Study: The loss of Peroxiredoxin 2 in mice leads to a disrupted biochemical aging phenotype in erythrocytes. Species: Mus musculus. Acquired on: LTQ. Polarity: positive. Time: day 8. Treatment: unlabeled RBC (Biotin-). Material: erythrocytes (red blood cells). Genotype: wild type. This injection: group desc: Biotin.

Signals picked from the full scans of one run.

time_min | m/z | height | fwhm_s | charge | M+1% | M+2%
5.90 | 802.9 | 1.1e6 | 2 | 1 | 53 | 17
5.90 | 798.7 | 7.0e5 | 2 | 1 | 39 | 16
5.90 | 450.0 | 6.8e5 | 2 | 1 | 33 | 6
5.90 | 407.5 | 5.6e5 | 2 | 1 | 16 | -
5.90 | 413.3 | 5.3e5 | 2 | 1 | 24 | 9
5.90 | 802.1 | 1.8e5 | 3 | - | - | -
5.90 | 795.6 | 1.7e5 | 1 | - | - | -
5.90 | 449.3 | 1.4e5 | 2 | - | - | -
5.90 | 408.8 | 9.4e4 | 3 | - | - | -
5.90 | 394.5 | 1.1e5 | 3 | - | - | -
5.90 | 406.2 | 1.0e5 | 3 | - | - | -
5.92 | 388.0 | 1.4e5 | 2 | - | - | -
5.92 | 766.3 | 8.2e5 | 5 | 1 | 43 | 13
5.96 | 780.5 | 2.5e5 | 5 | 1 | 47 | -
5.99 | 411.5 | 3.4e6 | 3 | 1 | 15 | 2
5.99 | 758.5 | 2.7e6 | 6 | 1 | 52 | 15
5.99 | 787.5 | 2.0e5 | 3 | - | - | -
6.00 | 805.3 | 3.9e7 | 3 | - | - | -
6.00 | 716.3 | 1.6e5 | 3 | 1 | 45 | -
6.00 | 792.4 | 9.2e4 | 9 | 1 | 58 | -
6.01 | 395.1 | 2.8e7 | 3 | 1 | 24 | 4
6.01 | 811.0 | 1.0e7 | 3 | 1 | 50 | 22
6.01 | 810.1 | 1.6e6 | 3 | - | - | -
6.01 | 454.0 | 8.5e5 | 5 | 1 | 28 | -
6.01 | 409.8 | 4.6e5 | 3 | - | - | -
6.01 | 826.6 | 2.6e5 | 3 | 1 | 80 | -
6.01 | 825.9 | 1.7e5 | 5 | - | - | -
6.01 | 806.8 | 1.1e7 | 3 | 1 | 26 | 4
6.01 | 826.4 | 4.2e5 | 3 | 1 | 49 | -
6.01 | 834.4 | 8.6e4 | 5 | - | - | -
6.01 | 495.3 | 7.4e4 | 2 | - | - | -
6.02 | 784.5 | 8.2e5 | 5 | 1 | 54 | 21
6.02 | 801.8 | 3.0e5 | 2 | - | - | -
6.02 | 748.3 | 2.3e5 | 2 | 1 | 57 | 13
6.02 | 705.4 | 1.3e5 | 2 | 1 | 39 | -
6.02 | 495.8 | 8.2e4 | 3 | 1 | 48 | -
6.03 | 417.3 | 9.1e5 | 5 | 1 | 23 | -
6.03 | 426.1 | 9.9e4 | 4 | 1 | 35 | -
6.03 | 359.3 | 1.8e5 | 15 | - | - | -
6.03 | 453.3 | 1.5e5 | 4 | - | - | -
6.03 | 800.7 | 8.6e4 | 7 | - | - | -
6.04 | 512.1 | 1.2e5 | 3 | 1 | 44 | -
6.05 | 160.9 | 1.1e5 | 11 | - | - | -
6.08 | 742.3 | 3.0e5 | 4 | 1 | 48 | 16
6.09 | 411.2 | 2.0e5 | 7 | - | - | -
6.10 | 409.0 | 7.0e5 | 3 | - | - | -
6.10 | 819.5 | 1.1e5 | 2 | 1 | 58 | 29
6.10 | 810.6 | 9.4e4 | 2 | - | - | -
6.10 | 818.6 | 8.2e4 | 3 | - | - | -
6.12 | 804.7 | 1.0e5 | 6 | - | - | -
6.12 | 398.1 | 1.0e5 | 2 | - | - | -
6.12 | 206.0 | 9.3e4 | 8 | - | - | -
6.13 | 172.9 | 6.2e5 | 14 | - | - | -
6.13 | 204.7 | 3.3e5 | 14 | - | - | -
6.13 | 391.0 | 1.7e5 | 16 | - | - | -
6.13 | 208.7 | 1.6e5 | 14 | - | - | -
6.13 | 176.1 | 8.7e4 | 14 | - | - | -
6.13 | 174.3 | 8.0e4 | 8 | - | - | -
6.14 | 788.4 | 4.4e5 | 5 | 1 | 55 | -
6.14 | 206.6 | 2.3e5 | 4 | - | - | -
6.14 | 200.8 | 1.5e5 | 18 | - | - | -
6.14 | 526.1 | 7.5e4 | 4 | - | - | -
6.14 | 174.9 | 3.6e5 | 14 | - | - | -
6.15 | 484.0 | 1.6e5 | 2 | 1 | 40 | 10
6.15 | 355.2 | 1.6e5 | 17 | - | - | -
6.16 | 483.5 | 8.4e4 | 3 | - | - | -
6.16 | 412.7 | 9.1e4 | 2 | - | - | -
6.17 | 413.2 | 9.8e4 | 6 | - | - | -
6.17 | 312.4 | 7.2e4 | 2 | - | - | -
6.18 | 805.0 | 1.2e5 | 2 | - | - | -
6.18 | 198.9 | 2.9e5 | 19 | - | - | -
6.18 | 177.0 | 2.4e5 | 14 | - | - | -
6.18 | 435.3 | 8.6e4 | 4 | - | - | -
6.19 | 148.9 | 4.8e5 | 9 | - | - | -
6.19 | 194.8 | 2.6e5 | 9 | - | - | -
6.20 | 412.1 | 1.9e5 | 4 | - | - | -
6.20 | 401.4 | 1.0e5 | 25 | - | - | -
6.21 | 180.8 | 8.3e5 | 10 | - | - | -
6.21 | 666.2 | 2.8e5 | 2 | 1 | 47 | 7
6.21 | 411.7 | 2.3e5 | 9 | - | - | -
6.21 | 207.9 | 8.7e4 | 10 | - | - | -
6.22 | 784.5 | 2.4e5 | 4 | - | - | -
6.23 | 180.1 | 1.9e5 | 11 | - | - | -
6.23 | 833.5 | 7.3e4 | 4 | - | - | -
6.24 | 354.2 | 7.3e5 | 17 | - | - | -
6.24 | 423.0 | 4.1e5 | 3 | 1 | 25 | 11
6.24 | 811.4 | 1.0e5 | 6 | - | - | -
6.24 | 412.5 | 7.8e4 | 2 | - | - | -
6.24 | 435.8 | 2.3e5 | 4 | - | - | -
6.24 | 829.1 | 1.8e5 | 3 | 1 | 56 | -
6.24 | 441.3 | 1.2e5 | 4 | 1 | 27 | 19
6.24 | 724.2 | 8.9e4 | 4 | - | - | -
6.24 | 422.3 | 8.5e4 | 3 | - | - | -
6.25 | 419.0 | 1.6e6 | 4 | 1 | 27 | 6
6.25 | 764.3 | 1.9e5 | 4 | 1 | 55 | 29
6.25 | 852.4 | 1.2e5 | 4 | - | - | -
6.26 | 853.3 | 3.3e5 | 3 | - | - | -
6.26 | 155.1 | 8.6e4 | 8 | - | - | -
6.26 | 830.7 | 8.6e4 | 4 | - | - | -
6.26 | 101.2 | 1.2e5 | 17 | - | - | -
6.26 | 186.9 | 1.1e5 | 10 | - | - | -
6.26 | 859.1 | 7.5e4 | 5 | - | - | -
6.27 | 167.0 | 1.3e5 | 43 | - | - | -
6.27 | 436.7 | 8.8e4 | 4 | - | - | -
6.28 | 435.0 | 2.6e5 | 5 | - | - | -
6.28 | 853.9 | 2.5e5 | 4 | 1 | 40 | -
6.28 | 102.2 | 2.1e5 | 30 | 1 | 11 | -
6.28 | 829.6 | 2.0e5 | 6 | - | - | -
6.28 | 612.1 | 1.4e5 | 4 | 1 | 38 | 14
6.28 | 164.9 | 3.9e5 | 4 | 1 | 20 | -
6.28 | 196.9 | 1.9e5 | 14 | - | - | -
6.28 | 434.2 | 1.5e5 | 4 | - | - | -
6.29 | 206.8 | 1.6e5 | 14 | - | - | -
6.30 | 546.1 | 8.3e4 | 2 | 1 | 29 | 20
6.30 | 174.2 | 1.1e5 | 7 | - | - | -
6.31 | 203.1 | 9.0e4 | 13 | - | - | -
6.32 | 246.1 | 1.1e5 | 5 | 1 | 28 | -
6.33 | 229.1 | 7.8e4 | 4 | - | - | -
6.36 | 394.5 | 1.7e5 | 4 | - | - | -
6.37 | 354.2 | 4.3e5 | 2 | - | - | -
6.37 | 324.3 | 2.1e5 | 11 | 1 | 26 | 8
6.37 | 336.8 | 1.9e5 | 2 | - | - | -
6.37 | 135.2 | 1.2e5 | 23 | - | - | -
6.37 | 185.1 | 8.5e4 | 23 | - | - | -
6.37 | 147.1 | 8.2e4 | 22 | - | - | -
6.37 | 163.1 | 7.3e4 | 27 | - | - | -
6.38 | 152.1 | 8.9e4 | 25 | - | - | -
6.38 | 279.1 | 7.9e4 | 10 | - | - | -
6.38 | 168.1 | 7.6e4 | 31 | - | - | -
6.38 | 198.0 | 1.6e5 | 15 | - | - | -
6.38 | 202.0 | 7.8e4 | 13 | - | - | -
6.42 | 195.8 | 6.3e5 | 16 | - | - | -
6.42 | 164.0 | 1.4e5 | 24 | - | - | -
6.42 | 151.1 | 1.8e5 | 25 | - | - | -
6.42 | 169.1 | 9.9e4 | 33 | - | - | -
6.42 | 369.3 | 7.9e4 | 23 | - | - | -
6.43 | 195.2 | 1.2e5 | 7 | - | - | -
6.44 | 182.1 | 1.1e5 | 31 | - | - | -
6.44 | 150.1 | 8.2e4 | 26 | - | - | -
6.59 | 209.9 | 8.0e4 | 28 | - | - | -
